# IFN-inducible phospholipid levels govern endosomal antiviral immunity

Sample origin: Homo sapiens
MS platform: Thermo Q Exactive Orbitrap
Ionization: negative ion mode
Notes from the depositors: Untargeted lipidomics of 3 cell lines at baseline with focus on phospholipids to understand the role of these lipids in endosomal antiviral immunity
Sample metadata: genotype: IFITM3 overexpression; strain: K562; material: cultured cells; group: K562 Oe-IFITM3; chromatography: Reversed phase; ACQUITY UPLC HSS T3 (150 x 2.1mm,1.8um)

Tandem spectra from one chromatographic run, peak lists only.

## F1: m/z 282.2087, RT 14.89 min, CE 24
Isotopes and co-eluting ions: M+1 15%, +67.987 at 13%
{50.0162, 17}|{58.0539, 17}|{61.9870, 32}|{90.9338, 19}|{97.0155, 51}|{126.0284, 22}|{129.9751, 23}|{214.7699, 23}|{282.2079, 100}

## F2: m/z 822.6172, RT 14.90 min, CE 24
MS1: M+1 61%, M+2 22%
{61.9870, 100}|{75.9847, 3}|{86.9654, 3}|{92.0772, 4}|{184.8516, 4}|{491.9428, 5}|{499.0068, 4}|{525.9341, 5}|{798.2551, 5}

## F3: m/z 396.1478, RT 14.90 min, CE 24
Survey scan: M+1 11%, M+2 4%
{50.0004, 4}|{59.9883, 5}|{61.9870, 31}|{63.9876, 6}|{92.0762, 10}|{146.9650, 7}|{311.1700, 100}|{312.1730, 20}|{339.2010, 11}

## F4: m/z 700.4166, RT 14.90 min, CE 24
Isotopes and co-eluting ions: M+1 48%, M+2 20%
{61.9871, 100}|{92.0745, 6}|{216.2057, 7}|{281.2498, 20}|{293.1410, 6}|{339.0524, 7}|{436.4554, 7}|{533.7139, 6}|{627.2259, 7}

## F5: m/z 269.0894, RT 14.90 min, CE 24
{59.0126, 100}|{60.0333, 8}|{92.0737, 27}|{98.8909, 10}|{119.9458, 17}|{236.0968, 17}|{267.2343, 16}

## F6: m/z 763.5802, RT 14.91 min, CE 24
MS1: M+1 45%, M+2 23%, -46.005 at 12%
{61.9869, 100}|{66.9357, 23}|{75.9627, 26}|{199.9783, 34}|{238.7892, 30}|{249.8723, 31}|{627.5240, 57}|{646.3211, 34}|{651.2878, 43}

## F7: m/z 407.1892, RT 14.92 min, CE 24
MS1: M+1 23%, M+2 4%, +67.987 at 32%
{50.9839, 8}|{61.9869, 15}|{65.0743, 9}|{92.0752, 28}|{119.9583, 10}|{127.8335, 10}|{325.1856, 93}|{326.1888, 15}|{339.2014, 100}|{340.2050, 19}

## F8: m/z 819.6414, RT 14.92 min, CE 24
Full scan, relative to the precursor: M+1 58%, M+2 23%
{61.9870, 10}|{100.9974, 13}|{281.2489, 82}|{352.1983, 15}|{380.4559, 16}|{507.7237, 15}|{582.6452, 15}|{627.5217, 100}|{628.5223, 31}|{759.6198, 37}|{760.6234, 36}

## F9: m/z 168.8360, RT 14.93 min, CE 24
{57.0331, 5}|{59.0124, 11}|{61.9870, 75}|{83.0238, 100}|{125.0967, 5}|{130.9322, 5}|{168.8356, 37}

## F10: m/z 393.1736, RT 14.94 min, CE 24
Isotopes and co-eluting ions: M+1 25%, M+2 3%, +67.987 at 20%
{59.0125, 100}|{60.0159, 4}|{61.9870, 11}|{92.0727, 3}|{311.1688, 20}|{312.1728, 5}|{325.1843, 25}|{326.1877, 6}|{331.2675, 3}

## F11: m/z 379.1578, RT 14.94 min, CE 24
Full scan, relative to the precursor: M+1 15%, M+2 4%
{58.9862, 6}|{61.9869, 13}|{92.0713, 8}|{92.0761, 17}|{119.9459, 11}|{146.9670, 7}|{259.0100, 8}|{277.1281, 8}|{297.1533, 33}|{298.1591, 9}|{311.1693, 100}|{312.1740, 23}|{342.0526, 9}

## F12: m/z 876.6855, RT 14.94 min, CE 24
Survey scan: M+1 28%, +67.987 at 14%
{61.9871, 100}|{161.9324, 9}|{184.1146, 9}|{502.8474, 10}|{699.5563, 17}|{799.6790, 12}|{800.6705, 30}|{801.6766, 25}|{862.9646, 11}
